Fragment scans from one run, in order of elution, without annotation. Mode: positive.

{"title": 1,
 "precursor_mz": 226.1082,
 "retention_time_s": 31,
 "peak_mz": [84.046,108.043,113.961,126.061,136.956,170.068,179.058,180.111,181.955,186.035,186.892,202.980,209.017,226.109],
 "int": [697,793,721,1202,841,793,649,601,577,649,889,577,793,10000]}

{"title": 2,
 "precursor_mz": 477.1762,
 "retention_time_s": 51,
 "peak_mz": [128.000,202.003,217.108,218.079,218.114,223.054,258.069,276.078,368.108,377.130,381.050,389.057,460.164,477.178],
 "int": [1656,1124,3047,1006,1183,1006,1775,3433,1065,977,1095,1124,1006,10000]}

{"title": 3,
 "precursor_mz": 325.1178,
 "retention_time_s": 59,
 "peak_mz": [119.077,154.048,165.111,168.093,174.053,175.058,189.037,192.066,196.042,205.051,259.015,261.128,323.256,323.302],
 "int": [621,535,771,600,10000,2656,621,685,557,643,856,535,1006,600]}

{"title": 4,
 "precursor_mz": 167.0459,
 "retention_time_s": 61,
 "peak_mz": [84.960,97.063,122.057,124.978,125.986,134.016,140.035,142.965,142.985,143.999,150.020,150.041,162.003,167.046],
 "int": [2433,1016,481,989,2059,802,1042,508,722,1417,615,668,562,10000]}

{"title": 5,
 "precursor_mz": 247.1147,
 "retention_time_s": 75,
 "peak_mz": [88.024,152.947,163.001,165.915,169.087,171.065,176.938,189.043,191.994,201.088,211.045,215.090,237.054,247.113],
 "int": [876,584,719,517,652,742,584,674,562,494,584,1617,584,10000]}

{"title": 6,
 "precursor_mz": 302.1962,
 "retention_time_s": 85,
 "peak_mz": [81.068,101.058,102.093,123.119,141.064,141.122,175.004,175.039,250.943,259.994,266.162,269.968,283.153,302.198],
 "int": [970,1091,3274,970,728,879,788,606,728,1243,606,728,970,10000]}

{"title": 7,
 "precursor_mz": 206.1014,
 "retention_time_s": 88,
 "peak_mz": [115.059,118.066,119.068,128.063,130.063,132.080,143.076,144.082,146.060,159.090,161.025,188.069,189.077,206.104],
 "int": [273,1007,308,249,450,865,403,509,3081,972,249,10000,794,498]}

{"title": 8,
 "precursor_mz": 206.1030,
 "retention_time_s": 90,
 "peak_mz": [114.972,118.064,130.066,132.042,132.079,143.997,144.079,146.059,147.063,170.057,188.071,189.074,190.061,202.895],
 "int": [170,1199,177,170,532,191,468,3708,341,156,10000,1631,213,156]}

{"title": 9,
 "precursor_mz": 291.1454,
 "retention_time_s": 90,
 "peak_mz": [91.056,140.078,227.195,236.097,239.029,260.065,263.062,265.056,289.189],
 "int": [7839,10000,7570,7295,4324,6487,7570,5404,7839]}

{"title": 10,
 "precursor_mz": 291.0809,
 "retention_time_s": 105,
 "peak_mz": [115.003,162.079,177.041,191.100,193.099,195.069,202.109,246.902,249.044,256.102,262.049,278.002,289.090,291.080],
 "int": [691,713,929,626,864,842,756,799,1642,713,799,778,6934,10000]}

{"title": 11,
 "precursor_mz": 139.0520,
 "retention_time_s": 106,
 "peak_mz": [81.067,91.026,95.028,96.939,104.032,113.037,113.985,122.042,126.043,128.954,135.049,136.044,136.998,139.051],
 "int": [796,671,1094,597,1169,721,572,821,1418,572,1268,870,846,10000]}

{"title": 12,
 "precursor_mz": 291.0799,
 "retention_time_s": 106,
 "peak_mz": [87.057,169.069,174.051,177.037,192.122,193.016,205.016,221.069,222.072,245.123,246.127,265.099,274.106,289.089],
 "int": [430,502,430,502,448,502,484,914,986,466,591,950,538,10000]}

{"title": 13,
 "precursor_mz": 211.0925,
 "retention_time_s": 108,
 "peak_mz": [87.043,137.058,151.096,168.068,173.000,179.085,183.089,184.095,193.101,205.019,206.978],
 "int": [5191,5000,6153,10000,4038,5000,4805,4229,5958,6729,4805]}

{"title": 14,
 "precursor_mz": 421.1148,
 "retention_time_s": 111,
 "peak_mz": [84.962,119.089,202.042,218.087,258.053,277.108,285.116,287.037,345.928,376.221,393.226,401.350,407.836,421.114],
 "int": [720,807,864,836,750,663,692,663,778,951,894,864,980,10000]}

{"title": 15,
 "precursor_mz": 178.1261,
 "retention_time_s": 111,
 "peak_mz": [86.975,91.059,92.056,109.066,116.011,119.024,119.047,126.997,128.953,136.061,146.010,155.977,167.064,178.125],
 "int": [1090,841,966,1028,717,592,841,779,1059,654,997,685,748,10000]}

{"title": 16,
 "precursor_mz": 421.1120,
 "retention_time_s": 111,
 "peak_mz": [161.094,167.025,172.995,193.117,195.058,225.194,235.023,239.088,312.051,402.168,403.192,404.318,419.211,421.114],
 "int": [722,750,722,1139,861,722,889,722,917,944,750,1000,1250,10000]}

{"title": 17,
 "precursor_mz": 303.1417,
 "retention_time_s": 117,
 "peak_mz": [111.872,115.958,121.992,128.070,158.925,186.060,193.091,211.080,244.144,258.113,264.013,285.141,287.134,303.143],
 "int": [534,577,641,620,726,684,641,641,534,662,534,513,961,10000]}

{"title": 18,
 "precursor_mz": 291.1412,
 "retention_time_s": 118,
 "peak_mz": [120.079,144.145,163.105,177.109,197.014,205.134,222.985,228.196,246.108,259.117,260.116,273.126,285.071,291.142],
 "int": [476,714,714,456,635,595,476,615,615,2759,555,933,912,10000]}

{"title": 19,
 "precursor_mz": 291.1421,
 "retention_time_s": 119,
 "peak_mz": [100.074,109.033,127.048,135.945,155.049,171.032,192.034,192.112,238.935,259.116,260.097,273.096,289.126,291.140],
 "int": [327,304,360,304,293,304,327,315,405,1565,360,270,282,10000]}

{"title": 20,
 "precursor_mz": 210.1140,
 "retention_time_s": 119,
 "peak_mz": [96.045,103.075,109.077,133.084,139.112,147.089,168.072,183.095,187.030,195.025,196.067,210.113],
 "int": [1572,593,619,670,593,464,438,515,825,412,619,10000]}

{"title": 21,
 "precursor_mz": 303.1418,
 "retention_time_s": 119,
 "peak_mz": [131.087,137.966,159.124,183.111,187.109,192.982,208.057,235.137,244.042,273.094,284.258,289.129,299.909,303.144],
 "int": [467,489,444,1022,711,867,711,622,555,1111,667,711,511,10000]}

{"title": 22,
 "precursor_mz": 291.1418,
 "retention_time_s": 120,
 "peak_mz": [126.001,166.091,171.033,179.060,182.080,240.937,245.016,259.116,260.130,262.073,275.115,289.095,289.167,291.142],
 "int": [393,471,393,393,491,629,511,1512,648,550,688,413,589,10000]}

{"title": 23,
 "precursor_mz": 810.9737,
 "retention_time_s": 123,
 "peak_mz": [127.060,128.069,138.054,154.050,155.072,168.067,170.083,188.093,189.094,265.077,511.058,608.233,609.250,800.032],
 "int": [1323,3113,2427,1127,1030,2354,5415,10000,1814,1127,1078,2942,2108,1177]}

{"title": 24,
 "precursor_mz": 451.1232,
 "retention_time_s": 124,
 "peak_mz": [136.050,158.100,195.061,225.092,230.114,233.113,261.160,313.162,331.172,340.046,383.943,449.108,449.179,451.125],
 "int": [632,719,654,566,784,654,828,632,784,697,676,588,654,10000]}

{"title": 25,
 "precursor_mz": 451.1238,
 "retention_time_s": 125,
 "peak_mz": [79.019,212.111,219.053,219.123,239.104,246.113,267.134,303.143,318.111,331.171,332.181,341.246,373.187,451.121],
 "int": [541,541,494,541,557,494,478,764,526,748,780,494,526,10000]}

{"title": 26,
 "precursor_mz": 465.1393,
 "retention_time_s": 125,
 "peak_mz": [97.064,143.036,198.119,221.054,222.899,239.097,239.151,347.248,385.143,387.970,401.067,440.820,441.156,465.137],
 "int": [501,531,546,410,470,516,516,410,1123,562,470,501,531,10000]}

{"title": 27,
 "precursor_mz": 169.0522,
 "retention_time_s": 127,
 "peak_mz": [100.028,126.044,127.051,132.960,134.031,139.053,146.043,146.961,147.038,148.055,148.096,154.055,160.988,169.052],
 "int": [830,681,681,1149,1213,1170,681,915,3022,1298,809,702,681,10000]}

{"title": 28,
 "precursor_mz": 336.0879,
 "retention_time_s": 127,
 "peak_mz": [81.068,93.071,167.105,178.993,181.031,193.063,205.020,207.053,221.072,251.080,263.058,277.098,293.066,334.115],
 "int": [2303,2171,2303,3355,3355,2697,6316,6379,3552,7829,10000,3617,4606,3223]}

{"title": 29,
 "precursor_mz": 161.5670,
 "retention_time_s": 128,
 "peak_mz": [113.039,117.037,119.003,126.044,135.047,135.960,137.011,137.049,139.052,145.016,148.056],
 "int": [968,792,704,6685,1818,968,1437,733,10000,763,5836]}

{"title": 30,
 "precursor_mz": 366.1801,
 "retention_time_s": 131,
 "peak_mz": [147.089,150.027,159.063,162.008,189.139,194.076,195.111,208.101,210.105,214.946,347.167,348.177,364.157,366.180],
 "int": [420,448,560,406,420,657,406,560,490,434,10000,3330,672,4450]}

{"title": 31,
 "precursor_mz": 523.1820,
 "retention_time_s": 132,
 "peak_mz": [81.066,177.099,183.090,219.029,226.045,257.115,335.047,417.200,418.057,418.451,440.207,454.038,521.166,523.180],
 "int": [529,548,548,529,605,548,605,1002,851,548,548,548,964,10000]}

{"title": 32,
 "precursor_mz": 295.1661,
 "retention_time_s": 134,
 "peak_mz": [101.059,103.041,132.067,133.080,137.078,147.854,158.087,195.116,196.118,225.105,229.092,238.996,276.131,295.167],
 "int": [446,282,290,258,321,321,290,1699,446,282,266,251,282,10000]}

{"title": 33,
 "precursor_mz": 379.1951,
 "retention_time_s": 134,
 "peak_mz": [113.094,119.033,195.011,217.098,255.121,299.176,303.140,326.079,361.154,372.454,373.187,377.146,377.187,379.197],
 "int": [433,548,447,447,548,447,563,476,2786,491,548,1241,1068,10000]}

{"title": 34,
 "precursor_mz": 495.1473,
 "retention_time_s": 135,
 "peak_mz": [99.084,147.064,159.106,165.067,215.185,237.078,361.737,373.053,375.197,376.208,415.200,493.152,493.221,495.149],
 "int": [248,341,241,241,272,248,272,256,753,334,458,365,419,10000]}

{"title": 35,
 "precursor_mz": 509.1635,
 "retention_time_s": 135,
 "peak_mz": [193.134,207.004,225.014,287.000,325.062,327.141,327.204,384.141,393.211,415.200,459.067,459.471,477.501,509.163],
 "int": [329,352,613,352,363,318,386,318,454,341,318,386,329,10000]}

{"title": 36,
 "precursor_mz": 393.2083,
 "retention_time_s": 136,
 "peak_mz": [86.098,158.069,163.051,197.009,233.128,235.088,245.122,340.384,341.201,343.126,353.275,377.156,391.179,393.213],
 "int": [709,709,685,905,685,953,807,807,782,880,685,831,1149,10000]}

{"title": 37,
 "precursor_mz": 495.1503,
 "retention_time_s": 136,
 "peak_mz": [203.064,215.128,218.078,299.068,348.224,369.376,371.163,376.203,379.115,405.259,492.238,493.158,493.203,495.149],
 "int": [138,130,118,162,162,126,130,272,146,126,130,138,205,10000]}

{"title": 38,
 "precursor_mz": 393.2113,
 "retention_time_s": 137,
 "peak_mz": [127.112,133.034,203.110,231.089,244.173,282.984,301.066,309.117,329.181,350.169,357.029,359.105,374.146,393.209],
 "int": [1400,977,1271,977,945,1042,1498,1108,977,912,1172,1042,1075,10000]}

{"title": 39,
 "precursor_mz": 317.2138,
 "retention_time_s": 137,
 "peak_mz": [84.082,102.091,103.097,123.116,124.121,128.067,161.136,166.053,167.103,190.078,208.094,241.121,315.145,317.213],
 "int": [1157,10000,578,3883,430,529,694,562,694,562,446,446,430,3718]}

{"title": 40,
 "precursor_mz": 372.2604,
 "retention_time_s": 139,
 "peak_mz": [89.058,131.028,133.085,149.035,177.010,190.011,193.067,245.938,268.115,327.199,328.211,351.158,352.159,372.259],
 "int": [499,590,2527,590,484,514,1028,499,469,10000,1210,1483,651,8110]}

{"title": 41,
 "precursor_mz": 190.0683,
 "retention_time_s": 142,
 "peak_mz": [82.074,113.033,126.041,126.946,126.974,129.090,139.055,144.050,144.964,146.024,161.068,165.982,167.978,190.070],
 "int": [1010,1246,943,842,1650,1582,808,3940,741,1448,2524,977,2020,10000]}

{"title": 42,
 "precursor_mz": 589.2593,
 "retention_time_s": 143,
 "peak_mz": [176.969,221.028,230.094,287.241,301.137,331.081,333.101,375.198,394.214,422.208,437.248,447.217,525.582,589.256],
 "int": [854,659,829,659,878,829,659,683,683,683,1073,756,683,10000]}

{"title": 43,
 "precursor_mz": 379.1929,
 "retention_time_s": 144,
 "peak_mz": [79.051,81.069,101.063,198.040,233.244,239.075,261.128,303.963,305.737,317.149,319.134,347.165,377.142,379.196],
 "int": [320,299,536,279,310,299,361,268,433,268,867,1826,2993,10000]}

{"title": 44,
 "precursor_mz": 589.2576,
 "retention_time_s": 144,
 "peak_mz": [219.079,225.128,305.156,323.086,375.195,393.207,437.249,481.266,494.115,527.220,528.214,554.524,573.180,589.254],
 "int": [756,798,1135,861,903,1344,1660,1050,778,1218,1177,798,819,10000]}

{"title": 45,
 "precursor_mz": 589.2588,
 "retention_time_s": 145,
 "peak_mz": [87.044,230.117,253.113,263.127,331.163,345.180,349.183,393.196,394.208,481.253,482.259,483.202,574.152,589.260],
 "int": [782,877,948,711,995,829,1375,1066,877,782,995,995,853,10000]}

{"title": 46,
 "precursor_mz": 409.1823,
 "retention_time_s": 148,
 "peak_mz": [349.183,350.191,407.190,409.185],
 "int": [1039,166,10000,3123]}

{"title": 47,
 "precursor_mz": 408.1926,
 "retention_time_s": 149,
 "peak_mz": [349.184,350.188,408.193],
 "int": [5628,977,10000]}

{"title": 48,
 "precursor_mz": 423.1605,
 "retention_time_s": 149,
 "peak_mz": [233.066,305.160,321.127,363.162,364.162,421.168,423.163],
 "int": [114,154,100,1863,292,10000,3938]}

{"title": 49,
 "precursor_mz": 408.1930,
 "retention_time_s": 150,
 "peak_mz": [349.184,350.187,408.192],
 "int": [5482,829,10000]}

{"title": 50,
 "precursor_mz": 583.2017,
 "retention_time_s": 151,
 "peak_mz": [87.048,89.059,151.036,185.793,195.060,449.079,463.256,481.258,483.259,526.159,554.279,570.840,581.232,583.204],
 "int": [313,295,408,417,452,339,1633,426,469,313,374,295,582,10000]}

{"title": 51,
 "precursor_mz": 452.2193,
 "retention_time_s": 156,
 "peak_mz": [393.211,394.215,452.220],
 "int": [5706,1131,10000]}

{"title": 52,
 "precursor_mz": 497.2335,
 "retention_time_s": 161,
 "peak_mz": [437.238,438.235,491.853,495.101,495.241,495.404,497.237],
 "int": [466,128,61,65,5112,61,10000]}

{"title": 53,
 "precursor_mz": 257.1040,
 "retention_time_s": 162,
 "peak_mz": [147.038,148.056,160.045,181.062,182.058,183.082,196.087,203.078,204.077,205.019,205.090,235.092,249.042,257.105],
 "int": [4873,1021,1519,1288,2308,1932,1033,1008,1604,2612,2212,1641,1106,10000]}

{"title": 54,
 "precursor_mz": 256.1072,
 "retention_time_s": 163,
 "peak_mz": [146.043,147.038,152.059,160.047,161.064,168.056,182.061,183.079,197.087,204.071,205.095,225.088,227.108,256.107],
 "int": [820,1249,843,781,929,718,906,1608,617,617,1694,609,1608,10000]}

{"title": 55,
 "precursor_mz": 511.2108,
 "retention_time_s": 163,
 "peak_mz": [124.039,133.084,221.066,277.094,293.069,310.194,393.217,394.206,451.217,452.220,453.214,497.270,509.218,511.212],
 "int": [167,159,167,206,237,167,225,202,1285,497,245,175,5757,10000]}

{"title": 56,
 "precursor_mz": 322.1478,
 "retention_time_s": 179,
 "peak_mz": [87.047,126.090,133.082,136.075,146.041,148.059,164.069,168.053,182.082,207.056,247.102,251.086,271.128,322.145],
 "int": [1166,1098,858,2041,1183,944,2539,1098,3413,823,892,1132,1355,10000]}

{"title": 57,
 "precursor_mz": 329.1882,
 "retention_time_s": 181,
 "peak_mz": [89.060,90.063,133.085,134.089,144.077,166.091,177.113,178.115,188.104,210.118,221.140,265.165,283.174,329.185],
 "int": [10000,663,5298,434,5752,3381,2323,369,2007,676,1161,460,727,981]}

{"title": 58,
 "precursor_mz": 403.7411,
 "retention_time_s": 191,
 "peak_mz": [89.059,133.086,144.078,166.092,177.112,188.104,210.117,221.139,232.130,254.143,384.238,384.738,395.229,395.731],
 "int": [10000,8188,4197,5044,3887,3945,3779,2612,2539,1487,2024,1102,5825,2164]}

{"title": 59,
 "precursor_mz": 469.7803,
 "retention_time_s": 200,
 "peak_mz": [89.060,133.086,144.078,166.091,177.112,188.105,210.117,221.139,232.129,254.143,450.277,458.788,461.268,461.767],
 "int": [10000,7817,2334,3889,5615,3521,2903,2468,3135,2075,1844,2286,6489,3086]}

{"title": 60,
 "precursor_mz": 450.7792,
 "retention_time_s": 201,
 "peak_mz": [87.043,89.059,102.068,124.081,133.086,134.090,146.093,155.101,168.109,177.112,178.116,199.126,221.140,265.169],
 "int": [1174,10000,2085,960,9766,546,925,4263,675,7266,550,2491,2352,703]}

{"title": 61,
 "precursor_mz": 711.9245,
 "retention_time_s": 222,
 "peak_mz": [89.060,133.086,134.090,144.078,166.090,177.112,221.139,700.933,701.436,703.411,703.913,709.448,709.948,711.924],
 "int": [3838,4495,659,1033,679,2515,1102,1790,1029,2065,1810,5625,3044,10000]}

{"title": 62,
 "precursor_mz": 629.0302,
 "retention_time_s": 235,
 "peak_mz": [89.059,133.085,144.077,166.089,177.111,188.102,199.124,210.115,221.137,232.127,243.151,265.163,627.379,629.030],
 "int": [7686,10000,2134,1787,6099,1959,1636,1648,3018,1442,1741,1479,1661,3875]}

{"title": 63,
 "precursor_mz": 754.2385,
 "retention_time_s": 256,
 "peak_mz": [87.047,89.063,102.072,117.095,124.086,133.091,146.100,155.106,168.114,177.119,199.134,221.148,243.162,265.176],
 "int": [2209,7871,1958,1268,2625,10000,2186,2472,1680,7725,3174,4707,2493,2407]}

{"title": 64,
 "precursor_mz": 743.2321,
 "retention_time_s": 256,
 "peak_mz": [80.058,87.047,89.063,102.072,124.086,133.091,146.100,155.106,168.114,177.119,199.134,221.148,243.162,265.175],
 "int": [1382,2124,8599,2172,2974,10000,2247,2383,1433,7305,2661,4382,2112,1970]}

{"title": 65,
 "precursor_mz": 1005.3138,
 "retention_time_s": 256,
 "peak_mz": [87.047,89.063,102.072,117.096,124.086,133.091,146.100,175.104,177.119,221.147,243.162,265.175,309.203,1005.315],
 "int": [1997,6646,1194,1193,1824,10000,1104,999,6328,2832,1437,2267,1300,1498]}

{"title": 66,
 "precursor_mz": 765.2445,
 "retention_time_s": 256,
 "peak_mz": [87.047,89.063,102.072,124.086,133.091,146.100,155.106,168.114,177.120,190.128,199.134,221.148,243.162,265.176],
 "int": [2045,7661,1823,2375,10000,1898,2047,1379,7280,1207,2971,4912,2488,2659]}

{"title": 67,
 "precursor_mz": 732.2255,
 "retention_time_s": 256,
 "peak_mz": [87.047,89.063,102.072,124.086,133.091,146.100,155.106,168.114,177.120,190.129,199.134,221.148,243.162,265.176],
 "int": [2119,7480,2057,2937,10000,2294,2444,1437,7080,1249,2800,4458,2305,2246]}

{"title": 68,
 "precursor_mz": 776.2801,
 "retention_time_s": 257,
 "peak_mz": [87.050,89.066,102.075,124.090,133.096,146.105,155.111,168.120,177.126,190.135,199.141,221.156,243.170,265.185],
 "int": [2108,7817,1895,2617,10000,2139,2390,1639,7808,1348,3130,5112,2803,2676]}

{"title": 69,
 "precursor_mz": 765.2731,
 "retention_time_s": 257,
 "peak_mz": [80.060,87.050,89.066,102.075,124.090,133.096,146.105,155.111,168.120,177.126,199.141,221.155,243.170,265.185],
 "int": [1433,2166,7705,2029,2986,10000,2255,2338,1494,7388,3132,4873,2388,2480]}

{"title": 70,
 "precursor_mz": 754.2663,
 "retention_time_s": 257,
 "peak_mz": [80.061,87.050,89.066,102.075,124.090,133.096,146.105,155.111,168.120,177.126,199.141,221.156,243.171,265.185],
 "int": [1392,1862,8154,2233,2881,10000,2029,2223,1431,6963,2715,4202,2177,1898]}

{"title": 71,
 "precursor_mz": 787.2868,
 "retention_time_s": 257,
 "peak_mz": [87.050,89.066,102.075,124.090,133.096,146.105,155.111,168.120,177.126,199.140,221.155,243.170,265.185,309.214],
 "int": [2014,7671,1868,2397,10000,2074,2095,1528,7588,2988,4753,2625,2500,1270]}

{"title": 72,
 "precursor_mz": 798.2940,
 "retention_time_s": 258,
 "peak_mz": [87.050,89.066,102.075,117.100,124.090,133.096,146.105,155.111,168.120,177.126,199.141,221.155,243.170,265.185],
 "int": [2076,7886,1781,1348,2461,10000,1926,1921,1373,7041,2482,4556,2380,2585]}

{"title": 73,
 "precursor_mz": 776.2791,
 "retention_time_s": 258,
 "peak_mz": [80.060,87.050,89.066,102.075,124.090,133.096,146.105,155.111,168.120,177.126,199.141,221.155,243.171,265.185],
 "int": [1366,2089,7402,1982,2549,10000,1931,2070,1382,7168,2561,4041,2568,2338]}

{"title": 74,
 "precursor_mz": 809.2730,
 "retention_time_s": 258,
 "peak_mz": [87.047,89.063,102.072,117.096,124.086,133.091,146.100,155.105,168.114,177.119,199.134,221.147,243.161,265.175],
 "int": [2235,7681,1824,1432,2676,10000,2164,2107,1582,7646,2844,5005,2581,2805]}

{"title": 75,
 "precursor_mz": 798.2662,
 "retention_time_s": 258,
 "peak_mz": [87.047,89.063,102.071,117.095,124.086,133.091,146.100,155.105,168.114,177.119,199.133,221.147,243.162,265.175],
 "int": [2185,7100,1661,1342,2498,10000,1951,1652,1329,7310,2791,4497,2260,2373]}

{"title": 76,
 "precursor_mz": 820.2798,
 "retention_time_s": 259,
 "peak_mz": [87.047,89.063,102.072,117.095,124.086,133.091,146.100,155.106,168.114,177.119,199.133,221.148,243.162,265.176],
 "int": [2087,7910,1812,1421,2373,10000,1681,1676,1337,6812,2534,4197,2418,2598]}

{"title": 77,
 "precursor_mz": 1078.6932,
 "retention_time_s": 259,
 "peak_mz": [87.047,89.063,102.072,117.095,124.086,131.076,133.091,134.094,146.100,155.106,177.119,221.148,265.176,1078.695],
 "int": [2275,7461,994,985,1543,786,10000,710,1201,700,4668,1625,1107,2189]}

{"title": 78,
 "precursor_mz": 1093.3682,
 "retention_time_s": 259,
 "peak_mz": [87.047,89.063,102.071,117.096,124.086,131.075,133.091,146.100,175.104,177.119,221.148,265.175,309.202,1093.371],
 "int": [2102,6909,842,982,1716,896,10000,1260,720,5415,2003,1249,839,2925]}

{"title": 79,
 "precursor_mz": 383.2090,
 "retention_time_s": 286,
 "peak_mz": [95.047,95.083,123.075,139.113,145.101,203.142,270.060,280.089,286.956,321.169,322.169,323.145,324.240,381.187],
 "int": [1676,1453,1061,922,2737,1984,1033,1229,922,2849,978,1118,1033,10000]}

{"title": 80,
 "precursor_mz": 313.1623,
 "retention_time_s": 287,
 "peak_mz": [81.071,105.072,111.041,151.117,165.124,167.150,179.148,183.053,211.175,214.077,259.165,293.211,295.232,313.163],
 "int": [808,808,682,808,732,1035,1313,1338,884,732,783,1061,833,10000]}

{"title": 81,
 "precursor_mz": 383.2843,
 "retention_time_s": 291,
 "peak_mz": [127.114,133.086,147.119,171.138,172.142,185.030,365.255,366.255,381.185],
 "int": [111,105,153,10000,998,101,1065,329,166]}

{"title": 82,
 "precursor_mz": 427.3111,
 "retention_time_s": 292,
 "peak_mz": [89.058,133.086,171.138,172.142,173.143,409.280,410.286,427.313],
 "int": [233,213,10000,1083,126,1593,371,166]}

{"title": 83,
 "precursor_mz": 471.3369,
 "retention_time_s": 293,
 "peak_mz": [89.060,133.086,171.138,172.142,177.114,303.218,453.306,454.306,455.316,469.201,471.332],
 "int": [340,324,10000,1335,206,136,1910,419,181,230,444]}

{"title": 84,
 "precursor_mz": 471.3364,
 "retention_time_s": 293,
 "peak_mz": [89.060,133.086,171.138,172.142,173.146,177.113,453.305,454.310,455.312,471.337],
 "int": [337,423,10000,1000,102,155,1633,580,133,292]}

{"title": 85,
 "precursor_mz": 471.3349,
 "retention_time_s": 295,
 "peak_mz": [89.060,133.087,151.093,171.138,172.143,173.147,177.111,215.164,221.142,453.306,454.313,469.210,471.329],
 "int": [216,421,107,10000,1074,150,107,108,124,1541,397,202,347]}

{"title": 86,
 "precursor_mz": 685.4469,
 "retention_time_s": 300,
 "peak_mz": [121.065,135.082,135.117,163.150,171.139,173.098,269.190,270.192,297.222,307.206,325.218,326.219,343.228,344.231],
 "int": [2430,371,1117,380,1349,427,1760,412,1300,447,1735,372,10000,2549]}

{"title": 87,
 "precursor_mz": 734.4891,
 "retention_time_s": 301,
 "peak_mz": [87.045,89.060,127.112,133.085,171.138,172.142,173.146,177.110,303.218,343.137,343.232,687.272,718.473,734.495],
 "int": [286,1348,264,1191,10000,1186,416,443,345,452,260,457,304,5498]}

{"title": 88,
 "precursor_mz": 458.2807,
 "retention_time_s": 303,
 "peak_mz": [89.058,127.112,166.089,171.138,172.141,285.250,286.249,347.253,373.132,391.151,409.153,414.162,432.181,456.258],
 "int": [2053,660,1012,10000,865,1671,704,674,792,2844,1627,3240,762,953]}

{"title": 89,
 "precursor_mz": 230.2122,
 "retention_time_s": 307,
 "peak_mz": [81.060,83.087,87.043,158.194,161.129,161.953,163.900,189.087,202.188,202.217,203.219,212.198,213.199,230.213],
 "int": [229,216,137,157,176,209,137,157,163,3188,340,849,359,10000]}

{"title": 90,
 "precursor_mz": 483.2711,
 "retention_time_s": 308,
 "peak_mz": [95.084,113.063,121.100,131.071,155.014,171.135,237.222,245.158,303.207,311.259,312.259,421.219,480.241,481.255],
 "int": [1022,674,865,629,1011,775,562,607,551,10000,2202,663,887,1371]}

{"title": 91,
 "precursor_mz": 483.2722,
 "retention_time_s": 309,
 "peak_mz": [155.012,161.133,162.139,237.225,247.174,311.259,312.264,391.228,421.221,424.179,447.251,448.257,465.263,481.245],
 "int": [508,432,412,806,393,10000,1918,633,451,432,412,422,489,1505]}

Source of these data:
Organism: Homo sapiens
Acquired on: maXis impact HD
Method: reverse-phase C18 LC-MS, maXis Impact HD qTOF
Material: stool (fecal swab)
Extract: 90% ethanol-water
Data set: American Gut Phase 1 - Metabolomics
